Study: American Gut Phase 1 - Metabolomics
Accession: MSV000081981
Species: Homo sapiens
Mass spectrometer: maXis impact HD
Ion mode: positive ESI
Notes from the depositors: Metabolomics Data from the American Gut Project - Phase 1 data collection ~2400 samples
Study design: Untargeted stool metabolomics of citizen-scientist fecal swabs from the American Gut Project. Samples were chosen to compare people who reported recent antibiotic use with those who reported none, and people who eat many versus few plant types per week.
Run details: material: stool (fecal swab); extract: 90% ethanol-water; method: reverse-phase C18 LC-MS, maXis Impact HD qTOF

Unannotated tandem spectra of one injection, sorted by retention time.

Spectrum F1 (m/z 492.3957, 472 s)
{"mass": [89.0603, 133.0856, 177.1120, 199.1712, 221.1416, 297.2798, 311.2959, 312.2978], "abundance": [184, 176, 116, 59, 56, 175, 999, 142]}

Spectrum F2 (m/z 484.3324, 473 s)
{"mass": [89.0600, 188.1064, 267.2685, 311.2950, 312.2972, 481.2734], "abundance": [111, 46, 66, 999, 281, 42]}

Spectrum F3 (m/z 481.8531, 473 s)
{"mass": [89.0595, 133.0845, 177.1127, 311.2405, 311.2949, 312.2958], "abundance": [124, 65, 45, 41, 999, 149]}

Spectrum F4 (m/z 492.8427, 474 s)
{"mass": [87.0446, 89.0595, 133.0867, 177.1125, 311.2949, 312.2950], "abundance": [44, 120, 207, 44, 999, 123]}

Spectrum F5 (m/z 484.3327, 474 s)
{"mass": [89.0595, 267.2684, 311.2953, 312.2976], "abundance": [79, 76, 999, 219]}

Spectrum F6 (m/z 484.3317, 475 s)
{"mass": [85.1026, 89.0587, 95.0837, 97.0998, 133.0865, 267.2674, 311.2946, 312.2977], "abundance": [45, 58, 47, 46, 47, 91, 999, 220]}

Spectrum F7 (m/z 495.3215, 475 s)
{"mass": [89.0602, 133.0867, 141.1632, 221.1303, 311.2965, 312.2965, 415.2604, 495.3228], "abundance": [88, 119, 25, 42, 616, 122, 25, 999]}

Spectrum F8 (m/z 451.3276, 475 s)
{"mass": [87.0431, 89.0620, 133.0868, 177.1077, 183.1771, 227.1989, 249.2590, 267.2708, 311.2554, 311.2942, 312.2984, 313.3024], "abundance": [58, 254, 363, 66, 63, 43, 42, 51, 49, 999, 370, 69]}

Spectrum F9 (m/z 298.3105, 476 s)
{"mass": [107.0886, 116.1050, 123.1154, 214.2197, 217.8480, 236.1788, 256.2653, 257.2767, 273.9146, 273.9425, 282.3146, 298.3122], "abundance": [47, 57, 41, 57, 59, 41, 205, 65, 74, 49, 96, 999]}

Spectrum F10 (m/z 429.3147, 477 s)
{"mass": [89.0609, 95.0853, 109.1010, 133.0860, 171.1368, 177.1138, 221.1396, 222.1440, 227.1998, 267.2708, 311.2965, 312.3016, 372.3107, 427.3077], "abundance": [368, 46, 40, 390, 97, 173, 60, 51, 45, 97, 999, 209, 55, 97]}

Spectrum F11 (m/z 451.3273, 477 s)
{"mass": [87.0454, 89.0597, 131.0643, 133.0852, 133.1262, 146.1013, 155.1858, 171.1271, 177.1161, 196.0867, 221.1421, 265.1654, 311.2937, 312.2987], "abundance": [79, 248, 67, 139, 51, 71, 61, 64, 85, 47, 64, 60, 999, 258]}

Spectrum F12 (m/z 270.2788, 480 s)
{"mass": [81.0681, 270.2826], "abundance": [62, 999]}

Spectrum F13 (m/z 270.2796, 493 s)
{"mass": [85.1021, 155.0121, 243.2652, 254.2473, 270.2822], "abundance": [338, 75, 53, 85, 999]}

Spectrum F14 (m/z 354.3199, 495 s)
{"mass": [75.0257, 88.0738, 95.0185, 117.0734, 127.0941, 147.0841, 177.1266, 249.2026, 301.7517, 313.2895, 331.3006, 332.3113, 352.2874, 354.3245], "abundance": [115, 106, 132, 202, 127, 125, 101, 82, 80, 362, 999, 155, 96, 510]}

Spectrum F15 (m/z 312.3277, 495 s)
{"mass": [95.0113, 149.1325, 177.1659, 180.9794, 206.1159, 231.1671, 269.1161, 312.3279], "abundance": [43, 31, 39, 36, 41, 52, 44, 999]}

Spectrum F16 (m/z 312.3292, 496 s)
{"mass": [87.0455, 93.0694, 95.0865, 153.1658, 155.1855, 158.0738, 211.1573, 266.1243, 269.1397, 271.3204, 275.2429, 277.0781, 310.3085, 312.3252], "abundance": [29, 31, 34, 71, 33, 43, 31, 36, 67, 46, 55, 45, 62, 999]}

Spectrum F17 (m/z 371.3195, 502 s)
{"mass": [101.0602, 111.0405, 129.0545, 147.0644, 259.1854, 260.1904, 284.0436, 297.1874, 355.0718, 356.0677, 368.7668, 369.2284, 369.3206, 369.4296], "abundance": [173, 79, 999, 188, 82, 68, 94, 73, 97, 182, 103, 68, 82, 103]}

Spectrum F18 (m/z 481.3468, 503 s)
{"mass": [87.0431, 97.1023, 98.9836, 109.0998, 145.0832, 273.1972, 282.2801, 291.2304, 303.2646, 344.1709, 368.0444, 445.3264, 479.2075, 481.3501], "abundance": [50, 33, 52, 60, 33, 41, 43, 33, 34, 37, 50, 39, 47, 999]}

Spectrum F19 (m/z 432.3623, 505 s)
{"mass": [98.9855, 111.0809, 135.0786, 151.0742, 159.0740, 163.0700, 164.0838, 165.0801, 190.9645, 191.1077, 245.1536, 267.1639, 295.2857, 311.2942], "abundance": [795, 114, 104, 315, 117, 97, 597, 90, 107, 999, 117, 94, 97, 97]}

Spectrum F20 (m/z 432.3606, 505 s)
{"mass": [98.9825, 135.0796, 151.0754, 152.0798, 163.0732, 164.0821, 189.0899, 191.1080, 192.1072, 203.1052, 414.3475, 415.3513, 430.3024, 432.3620], "abundance": [237, 71, 231, 148, 75, 135, 123, 999, 109, 82, 119, 71, 79, 727]}

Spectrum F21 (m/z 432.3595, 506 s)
{"mass": [98.9832, 135.0820, 151.0746, 152.0803, 164.0817, 173.0963, 175.1074, 191.1061, 192.1087, 194.9961, 325.3076, 415.3594, 416.3793, 432.3589], "abundance": [63, 119, 166, 71, 204, 53, 58, 798, 163, 60, 101, 73, 54, 999]}

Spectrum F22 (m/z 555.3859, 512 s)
{"mass": [115.0744, 131.0862, 133.0980, 147.0919, 185.1300, 227.1975, 243.2143, 282.2831, 307.2624, 311.2996, 362.2679, 553.3102, 553.4037, 555.3857], "abundance": [42, 43, 55, 43, 44, 75, 43, 49, 72, 80, 44, 45, 55, 999]}

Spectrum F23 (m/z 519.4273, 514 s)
{"mass": [108.0778, 199.1350, 205.1258, 209.2286, 227.2059, 251.0563, 260.1442, 309.2897, 311.2937, 312.3024, 313.2972, 516.3683, 517.3322, 517.3740], "abundance": [58, 101, 58, 69, 90, 89, 78, 63, 999, 277, 101, 195, 85, 80]}

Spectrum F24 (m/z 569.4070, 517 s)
{"mass": [125.0986, 227.2043, 228.2043, 255.2252, 281.2897, 282.2782, 309.1906, 366.7152, 541.3682, 566.3736, 566.8763, 567.3782, 567.8832, 569.4003], "abundance": [43, 72, 97, 36, 34, 33, 52, 37, 34, 567, 435, 169, 47, 999]}

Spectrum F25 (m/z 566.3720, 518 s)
{"mass": [115.0739, 117.0895, 169.1634, 227.2025, 228.2033, 282.2756, 283.2622, 283.2892, 299.3154, 310.3140, 311.2897, 313.1643, 563.3571, 566.3756], "abundance": [142, 88, 91, 326, 280, 163, 184, 106, 137, 272, 171, 109, 160, 999]}

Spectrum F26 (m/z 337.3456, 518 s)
{"mass": [95.0871, 99.1176, 109.1007, 111.1180, 123.1179, 128.1221, 131.0698, 137.1283, 195.1228, 240.2752, 295.1670, 319.3409, 320.3264, 337.3490], "abundance": [80, 93, 76, 129, 86, 74, 61, 57, 72, 59, 72, 67, 89, 999]}

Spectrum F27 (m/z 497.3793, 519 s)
{"mass": [85.1024, 87.0477, 172.1040, 187.1095, 189.0969, 227.2014, 303.8076, 312.3167, 376.2684, 493.8930, 494.5257, 494.5713, 495.5733, 497.3833], "abundance": [65, 87, 62, 87, 62, 85, 62, 78, 71, 69, 91, 210, 71, 999]}

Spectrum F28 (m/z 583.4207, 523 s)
{"mass": [117.0975, 144.0951, 173.1594, 185.0266, 233.1788, 297.0218, 357.9004, 371.2443, 413.9766, 460.4178, 503.8159, 558.0159, 581.4008, 583.4192], "abundance": [159, 95, 100, 95, 105, 95, 98, 100, 103, 90, 95, 193, 144, 999]}

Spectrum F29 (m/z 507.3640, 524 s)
{"mass": [89.0582, 142.0254, 194.1315, 196.1644, 227.1984, 284.3029, 311.2890, 339.3418, 359.2754, 394.1841, 449.2280, 486.6744, 505.3357, 507.3662], "abundance": [74, 148, 87, 92, 271, 92, 84, 77, 77, 82, 79, 110, 100, 999]}

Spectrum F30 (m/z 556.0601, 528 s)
{"mass": [117.0889, 175.1321, 553.4082, 554.4099], "abundance": [55, 43, 999, 389]}

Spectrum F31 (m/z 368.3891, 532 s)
{"mass": [88.0476, 117.0896, 123.1170, 184.1704, 227.1976, 285.0081, 349.3133, 361.3357, 363.6762, 365.2651, 368.3921], "abundance": [68, 53, 47, 31, 49, 66, 71, 42, 33, 36, 999]}

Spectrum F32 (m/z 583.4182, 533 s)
{"mass": [133.0811, 171.1374, 233.1796, 248.1689, 253.1947, 255.2341, 283.2832, 475.9924, 535.5161, 558.0122, 568.5506, 581.3967, 581.4426, 583.4185], "abundance": [90, 81, 112, 93, 114, 130, 123, 88, 119, 95, 85, 83, 95, 999]}

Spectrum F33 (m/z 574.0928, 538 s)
{"mass": [81.0323, 115.0745, 117.0917, 175.1329, 186.1227, 203.1259, 204.1643, 233.1771, 244.1636, 291.2023, 389.2552, 447.2987, 488.3298, 571.4223], "abundance": [143, 140, 999, 888, 343, 127, 138, 286, 208, 184, 127, 132, 127, 162]}

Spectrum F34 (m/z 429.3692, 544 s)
{"mass": [81.0750, 125.0984, 161.1336, 163.1127, 165.0893, 170.1476, 180.9955, 219.1147, 231.1391, 242.1667, 250.1399, 403.8386, 427.3022, 429.3749], "abundance": [87, 69, 85, 120, 505, 85, 67, 102, 87, 67, 74, 87, 225, 999]}

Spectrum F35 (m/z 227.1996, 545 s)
{"mass": [83.0873, 167.1805, 227.2020], "abundance": [39, 63, 999]}

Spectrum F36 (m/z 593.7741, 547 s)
{"mass": [87.0427, 117.0907, 156.0944, 175.1330, 176.1376, 186.1249, 215.1426, 229.2240, 233.1761, 244.1641, 310.3148, 327.3419, 349.2616, 590.5588], "abundance": [447, 999, 110, 305, 121, 310, 225, 123, 266, 324, 307, 123, 167, 145]}

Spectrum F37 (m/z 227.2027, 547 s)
{"mass": [101.1112, 114.0544, 138.1344, 167.1785, 209.1773, 211.1706, 225.1143, 227.1995], "abundance": [45, 32, 27, 48, 42, 48, 42, 999]}

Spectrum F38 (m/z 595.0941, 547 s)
{"mass": [81.0333, 87.0425, 117.0919, 175.1327, 186.1241, 215.1492, 233.1725, 244.1703, 291.2146, 302.2051, 310.3128, 311.2961, 344.9791, 429.2891], "abundance": [173, 382, 999, 937, 584, 300, 447, 183, 180, 199, 222, 212, 173, 196]}

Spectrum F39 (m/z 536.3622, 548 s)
{"mass": [97.1032, 119.0841, 162.1349, 227.2010, 256.2608, 262.2516, 263.2546, 280.2627, 282.2776, 283.2833, 299.3069, 516.4786, 534.4892, 536.3669], "abundance": [136, 130, 125, 318, 144, 375, 195, 130, 999, 247, 244, 209, 190, 348]}

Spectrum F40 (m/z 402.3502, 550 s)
{"mass": [121.0652, 136.0502, 137.0597, 138.0672, 139.0731, 150.0679, 163.0788, 176.0800, 177.0908, 191.1066, 215.0632, 304.2311, 367.3298, 402.3506], "abundance": [20, 62, 297, 154, 22, 32, 42, 23, 230, 104, 19, 19, 20, 999]}

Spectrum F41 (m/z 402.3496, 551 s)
{"mass": [85.1002, 123.0437, 136.0537, 137.0599, 138.0678, 139.0710, 150.0678, 151.0740, 163.0745, 177.0922, 178.0949, 205.1231, 365.3442, 402.3491], "abundance": [19, 27, 59, 270, 103, 23, 33, 37, 24, 273, 33, 15, 17, 999]}

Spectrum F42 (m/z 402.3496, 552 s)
{"mass": [125.1377, 136.0514, 137.0609, 138.0681, 150.0668, 161.0539, 163.0747, 177.0916, 191.1067, 205.1327, 331.1207, 400.2791, 400.3698, 402.3480], "abundance": [31, 102, 232, 228, 47, 29, 45, 318, 60, 33, 29, 43, 44, 999]}

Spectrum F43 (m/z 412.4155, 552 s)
{"mass": [95.0856, 97.1036, 127.1231, 152.0999, 175.1488, 189.1348, 205.1177, 215.1404, 282.1224, 328.3210, 395.3913, 396.2389, 410.3595, 412.4175], "abundance": [72, 106, 64, 127, 80, 66, 61, 69, 66, 58, 95, 69, 122, 999]}

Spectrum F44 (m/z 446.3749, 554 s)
{"mass": [147.0794, 149.0230, 165.0909, 185.0928, 189.0889, 203.1082, 217.1215, 218.1235, 219.2086, 221.1220, 428.3678, 429.3693, 444.3348, 446.3816], "abundance": [121, 372, 242, 140, 172, 251, 162, 115, 111, 140, 999, 200, 191, 420]}

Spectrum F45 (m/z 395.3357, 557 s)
{"mass": [81.0649, 151.0917, 159.1215, 167.1401, 173.1366, 211.1565, 217.0126, 217.1934, 380.7025, 393.1663, 393.2005, 393.2339, 393.3486, 395.3305], "abundance": [78, 81, 111, 101, 74, 111, 88, 81, 74, 128, 230, 101, 71, 999]}

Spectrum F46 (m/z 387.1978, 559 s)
{"mass": [107.0776, 121.1015, 135.0994, 178.1127, 239.2456, 242.1136, 299.0236, 341.1903, 371.1996, 385.2048, 385.2505, 385.2764, 385.3576, 387.1944], "abundance": [99, 58, 58, 68, 68, 58, 66, 157, 114, 63, 183, 107, 76, 999]}

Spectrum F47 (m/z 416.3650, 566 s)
{"mass": [123.0795, 150.0668, 151.0753, 152.0812, 164.0833, 177.0902, 191.1077, 205.1234, 416.3650], "abundance": [26, 73, 643, 67, 33, 72, 153, 47, 999]}

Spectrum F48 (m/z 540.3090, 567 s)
{"mass": [87.0424, 125.1365, 188.0507, 252.2726, 273.0201, 282.2797, 283.2822, 299.3069, 445.2075, 499.2881, 523.4831, 537.5354, 538.5422, 540.3050], "abundance": [230, 117, 124, 127, 107, 999, 344, 307, 110, 104, 124, 504, 334, 254]}

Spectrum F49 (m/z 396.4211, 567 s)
{"mass": [79.0538, 83.0857, 93.0712, 144.1349, 182.1535, 184.1331, 198.1421, 233.0701, 242.2419, 271.1193, 341.1402, 353.2294, 392.3030, 396.4235], "abundance": [43, 50, 41, 39, 44, 43, 66, 29, 47, 31, 36, 57, 39, 999]}

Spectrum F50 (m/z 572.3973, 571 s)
{"mass": [95.0826, 227.1970, 233.1766, 240.2692, 243.2152, 266.2876, 267.2310, 551.5306, 552.5287, 569.5317, 570.4134, 570.4644, 570.5469, 572.3957], "abundance": [147, 96, 122, 80, 94, 87, 90, 181, 195, 119, 142, 113, 172, 999]}

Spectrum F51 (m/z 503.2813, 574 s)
{"mass": [165.1027, 196.9973, 243.1177, 263.2562, 305.1530, 346.6694, 399.2450, 429.3750, 457.2692, 464.1277, 500.3663, 501.2897, 501.3458, 503.2839], "abundance": [44, 56, 51, 49, 49, 53, 104, 63, 151, 49, 56, 74, 98, 999]}

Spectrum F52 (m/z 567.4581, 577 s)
{"mass": [253.2143, 280.3008, 282.2766, 284.2958, 298.3103, 299.3162, 310.3121, 311.3105, 534.5145, 550.5253, 552.5380, 553.5377, 565.5668, 567.4594], "abundance": [120, 298, 279, 225, 618, 118, 310, 157, 152, 265, 391, 160, 405, 999]}

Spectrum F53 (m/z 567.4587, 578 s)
{"mass": [254.2405, 266.2886, 268.3020, 280.3002, 282.2778, 284.2984, 298.3059, 299.3072, 310.3123, 517.5175, 534.5281, 552.5369, 565.5665, 567.4588], "abundance": [158, 134, 154, 344, 316, 223, 333, 110, 122, 105, 426, 833, 196, 999]}

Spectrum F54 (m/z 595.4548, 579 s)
{"mass": [115.0572, 145.0879, 190.1727, 235.1569, 310.3159, 320.1744, 433.2951, 476.2201, 540.8401, 592.5291, 593.4241, 593.5323, 593.5913, 595.4538], "abundance": [39, 50, 37, 37, 34, 37, 36, 36, 40, 346, 45, 159, 63, 999]}

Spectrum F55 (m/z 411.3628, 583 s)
{"mass": [81.0723, 83.0842, 97.0627, 109.0659, 110.0628, 121.0643, 123.0778, 137.1335, 139.1476, 201.1086, 203.1788, 231.2166, 393.2875, 411.3645], "abundance": [68, 246, 149, 143, 54, 72, 68, 54, 79, 62, 58, 81, 74, 999]}

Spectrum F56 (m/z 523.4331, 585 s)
{"mass": [98.9903, 190.8976, 242.2454, 252.2680, 254.2729, 256.2625, 266.2890, 270.2810, 284.2903, 358.8071, 490.4908, 508.5042, 509.5164, 523.4288], "abundance": [133, 103, 382, 226, 136, 259, 345, 226, 242, 106, 199, 899, 222, 999]}

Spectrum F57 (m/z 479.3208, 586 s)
{"mass": [84.0439, 98.9831, 116.9936, 124.9411, 125.1348, 135.0454, 158.9587, 256.2694, 271.1512, 399.7811, 435.9429, 476.2985, 477.3600, 479.3262], "abundance": [88, 786, 72, 85, 72, 110, 69, 66, 66, 72, 66, 69, 72, 999]}

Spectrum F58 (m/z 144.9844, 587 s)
{"mass": [121.9664, 131.9616, 144.9834], "abundance": [999, 271, 225]}

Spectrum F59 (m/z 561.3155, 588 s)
{"mass": [126.0774, 131.0879, 215.1647, 259.2474, 270.2513, 281.3018, 282.2844, 310.3088, 312.3104, 454.3654, 515.3209, 546.5179, 559.3832, 559.5180], "abundance": [55, 59, 53, 67, 53, 55, 82, 84, 53, 59, 251, 69, 999, 239]}

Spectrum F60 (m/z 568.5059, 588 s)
{"mass": [76.0397, 227.1997, 251.2413, 282.2786, 310.3148, 311.3152, 312.2616, 326.2682, 327.2599, 344.2874, 565.3359, 565.4410, 565.5732, 566.5701], "abundance": [188, 213, 340, 307, 271, 239, 275, 999, 188, 333, 142, 142, 327, 288]}

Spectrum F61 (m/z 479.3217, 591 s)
{"mass": [97.0662, 98.9858, 107.0842, 133.0889, 149.0230, 167.0737, 175.0973, 193.0889, 227.2012, 267.1697, 361.1548, 465.3383, 477.3082, 479.3226], "abundance": [67, 832, 106, 183, 93, 116, 64, 109, 71, 122, 106, 77, 84, 999]}

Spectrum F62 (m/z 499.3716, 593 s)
{"mass": [87.0569, 133.0227, 134.0273, 135.0268, 223.1146, 289.1570, 323.7913, 399.2308, 411.3270, 415.2188, 476.2999, 497.2267, 497.4425, 499.3723], "abundance": [54, 257, 104, 50, 81, 61, 95, 63, 74, 50, 50, 77, 59, 999]}

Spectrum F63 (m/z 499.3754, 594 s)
{"mass": [133.0228, 137.0118, 139.0509, 203.1308, 411.3141, 455.3394, 457.3571, 458.4066, 459.3390, 479.3647, 479.4195, 496.4592, 497.3836, 499.3730], "abundance": [613, 179, 86, 121, 81, 73, 106, 83, 101, 73, 73, 96, 81, 999]}

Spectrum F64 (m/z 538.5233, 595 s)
{"mass": [133.1026, 256.2636, 264.2685, 265.2541, 265.2735, 281.2989, 282.2828, 283.2742, 502.5010, 520.5051, 521.5047, 522.5094, 535.3304, 536.4440], "abundance": [149, 116, 999, 161, 221, 134, 161, 179, 182, 406, 185, 116, 137, 116]}

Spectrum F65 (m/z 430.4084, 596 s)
{"mass": [85.1010, 97.1030, 127.1112, 132.0913, 159.1220, 161.0987, 186.1014, 193.0849, 219.1328, 327.2842, 382.2683, 428.3079, 428.4023, 430.4053], "abundance": [94, 75, 66, 89, 77, 66, 75, 86, 64, 83, 102, 280, 77, 999]}

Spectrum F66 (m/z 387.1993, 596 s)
{"mass": [135.1204, 138.0965, 223.1370, 308.1897, 318.9998, 341.1963, 385.2090, 385.2531, 387.1949], "abundance": [46, 53, 37, 70, 53, 140, 110, 327, 999]}

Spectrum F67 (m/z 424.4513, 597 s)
{"mass": [130.1236, 171.0054, 200.2034, 221.8144, 223.0512, 228.2118, 228.2383, 256.2586, 294.2191, 368.2916, 381.6591, 408.3487, 422.3465, 424.4537], "abundance": [82, 63, 98, 51, 47, 51, 49, 58, 56, 54, 91, 51, 75, 999]}

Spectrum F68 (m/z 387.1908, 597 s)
{"mass": [222.1424, 251.0037, 283.1482, 338.3789, 339.3546, 341.1959, 342.1964, 385.2600, 385.3069, 385.3564], "abundance": [115, 145, 184, 81, 171, 329, 115, 999, 162, 90]}

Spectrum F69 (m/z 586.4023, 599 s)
{"mass": [227.0408, 266.2821, 280.3010, 298.3120, 345.1670, 548.5365, 566.5536, 567.5477, 582.8683, 583.3628, 583.4761, 583.5128, 583.5576, 584.5633], "abundance": [111, 105, 183, 372, 174, 201, 588, 138, 177, 153, 141, 132, 117, 999]}

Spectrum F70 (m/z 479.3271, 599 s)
{"mass": [98.9843, 158.9705, 197.1516, 236.1308, 240.2265, 267.1670, 268.2535, 329.1414, 398.9723, 432.3602, 463.2079, 477.3495, 477.4266, 479.3243], "abundance": [264, 44, 48, 58, 52, 62, 46, 67, 50, 46, 44, 81, 56, 999]}

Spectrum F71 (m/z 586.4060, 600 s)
{"mass": [109.1019, 255.2447, 268.3004, 311.2893, 327.2872, 566.5473, 567.5746, 582.8629, 583.4097, 583.4690, 584.4182, 584.4928, 584.5659, 586.4062], "abundance": [62, 74, 83, 70, 61, 268, 84, 57, 96, 61, 116, 78, 232, 999]}

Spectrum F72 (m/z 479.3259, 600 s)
{"mass": [98.9823, 115.1100, 124.9437, 165.1016, 184.8889, 188.0235, 219.2066, 245.2379, 311.1386, 426.8239, 430.2697, 435.3463, 464.3919, 479.3224], "abundance": [147, 34, 50, 40, 64, 31, 37, 45, 41, 31, 34, 30, 30, 999]}

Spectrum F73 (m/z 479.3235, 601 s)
{"mass": [85.1008, 98.9841, 124.9360, 150.0173, 167.0791, 177.1260, 180.1022, 189.1345, 311.2946, 409.0007, 414.0513, 431.3450, 476.2739, 479.3238], "abundance": [62, 170, 89, 44, 56, 46, 72, 56, 44, 42, 52, 56, 66, 999]}

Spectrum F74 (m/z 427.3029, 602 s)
{"mass": [81.0348, 86.8634, 90.9776, 165.0886, 167.0665, 233.1567, 257.1080, 262.0017, 266.0836, 290.2260, 393.3912, 425.2127, 425.4622, 427.3032], "abundance": [121, 74, 105, 58, 63, 63, 74, 66, 84, 69, 103, 58, 63, 999]}

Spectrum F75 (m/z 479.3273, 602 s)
{"mass": [98.9839, 111.0792, 124.9407, 177.1144, 286.9968, 311.1357, 311.2965, 418.4348, 435.3650, 445.2377, 459.2789, 476.3039, 476.4402, 479.3228], "abundance": [347, 38, 67, 25, 33, 52, 39, 31, 39, 26, 31, 40, 35, 999]}

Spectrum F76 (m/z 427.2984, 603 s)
{"mass": [85.0991, 119.0844, 137.0994, 165.0903, 191.1130, 205.1127, 256.2693, 276.1983, 314.1431, 348.2168, 370.0041, 425.2876, 425.4725, 427.3031], "abundance": [54, 56, 43, 75, 84, 45, 61, 72, 79, 56, 52, 45, 63, 999]}

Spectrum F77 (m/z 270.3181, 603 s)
{"mass": [85.1003, 124.0873, 127.9983, 227.2495, 252.2264, 270.3166], "abundance": [131, 99, 49, 93, 64, 999]}

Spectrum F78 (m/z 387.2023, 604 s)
{"mass": [184.8921, 193.1733, 237.9986, 274.9174, 283.1398, 283.1629, 284.1500, 321.1417, 341.2021, 341.2167, 342.1917, 371.2111, 385.2526, 387.2019], "abundance": [41, 45, 62, 55, 75, 82, 57, 46, 64, 73, 109, 39, 114, 999]}

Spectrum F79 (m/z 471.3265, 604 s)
{"mass": [101.0598, 107.0851, 121.0988, 135.1164, 138.1288, 143.0891, 230.2402, 283.2642, 369.8021, 403.2489, 427.2610, 468.4264, 469.3560, 471.3301], "abundance": [63, 59, 70, 79, 66, 79, 68, 61, 63, 54, 54, 70, 106, 999]}

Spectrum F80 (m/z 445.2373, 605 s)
{"mass": [97.1002, 122.0934, 170.1105, 184.0592, 230.1535, 233.1529, 275.8858, 357.1891, 397.2925, 399.2357, 406.2279, 443.3008, 443.3309, 445.2377], "abundance": [43, 59, 63, 50, 46, 42, 46, 127, 61, 196, 51, 348, 247, 999]}

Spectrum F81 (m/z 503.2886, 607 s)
{"mass": [204.8876, 222.9971, 253.1374, 270.3162, 309.2303, 332.9933, 337.2367, 354.2371, 399.2329, 411.2644, 466.6758, 501.2505, 501.3384, 501.3739], "abundance": [460, 326, 359, 236, 247, 258, 359, 314, 483, 505, 292, 337, 943, 999]}

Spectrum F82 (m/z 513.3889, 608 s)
{"mass": [99.0721, 119.0872, 137.1304, 147.0348, 157.1205, 181.1209, 265.1853, 265.2525, 313.1819, 466.3808, 510.3691, 511.3028, 511.3812, 513.3898], "abundance": [218, 258, 205, 331, 225, 192, 225, 708, 205, 278, 238, 258, 430, 999]}

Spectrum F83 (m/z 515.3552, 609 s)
{"mass": [95.0849, 146.9835, 147.0391, 265.2574, 274.8125, 283.2649, 370.2326, 378.8945, 452.0011, 467.3644, 469.3602, 513.3334, 513.3950, 515.3528], "abundance": [31, 58, 66, 47, 30, 52, 38, 30, 34, 30, 28, 47, 105, 999]}

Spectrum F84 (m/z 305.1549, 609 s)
{"mass": [127.0732, 303.1060, 305.1549], "abundance": [67, 164, 999]}

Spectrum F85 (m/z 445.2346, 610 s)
{"mass": [153.0372, 276.1758, 284.7613, 322.9906, 325.9816, 341.2136, 389.2478, 399.2538, 400.2337, 404.9788, 430.2415, 443.2962, 443.3341, 445.2408], "abundance": [25, 27, 53, 34, 47, 31, 40, 63, 66, 31, 31, 224, 315, 999]}

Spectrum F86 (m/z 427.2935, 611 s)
{"mass": [80.9521, 137.0957, 157.0980, 165.0945, 182.0923, 191.0674, 191.1152, 233.1502, 274.1968, 277.2828, 300.9921, 408.3111, 425.2449, 425.3176], "abundance": [436, 581, 363, 999, 527, 418, 382, 509, 581, 600, 418, 527, 436, 400]}

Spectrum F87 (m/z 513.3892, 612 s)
{"mass": [89.0590, 133.0242, 158.1136, 227.2043, 254.2499, 265.2278, 265.2517, 365.0087, 387.1356, 469.2830, 498.2513, 510.4041, 511.4068, 513.3915], "abundance": [113, 143, 113, 113, 106, 179, 110, 106, 106, 106, 106, 509, 143, 999]}

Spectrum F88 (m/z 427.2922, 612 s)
{"mass": [97.0988, 212.1454, 293.8448, 381.2593, 425.2321, 425.2892], "abundance": [541, 437, 729, 479, 458, 999]}

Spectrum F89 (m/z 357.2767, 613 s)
{"mass": [163.1457, 169.1298, 173.1393, 183.1133, 187.1511, 196.1201, 206.1095, 216.1856, 244.2163, 258.2270, 266.9875, 355.2467, 355.2800, 357.2742], "abundance": [112, 118, 72, 68, 100, 68, 75, 118, 78, 93, 90, 405, 125, 999]}

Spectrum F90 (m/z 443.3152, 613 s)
{"mass": [138.1012, 161.1204, 201.0901, 234.8251, 258.0179, 300.1609, 322.1629, 341.1870, 341.2087, 385.1251, 399.2262, 440.4117, 441.2982, 441.3435], "abundance": [508, 491, 403, 421, 368, 298, 298, 368, 333, 298, 999, 386, 456, 789]}

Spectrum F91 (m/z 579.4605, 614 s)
{"mass": [87.0404, 111.0823, 251.1171, 264.1696, 282.2763, 287.2014, 299.2010, 327.2363, 415.2776, 515.3987, 546.3552, 576.3872, 576.5488, 579.4614], "abundance": [57, 103, 55, 86, 79, 79, 98, 86, 79, 117, 67, 55, 103, 999]}
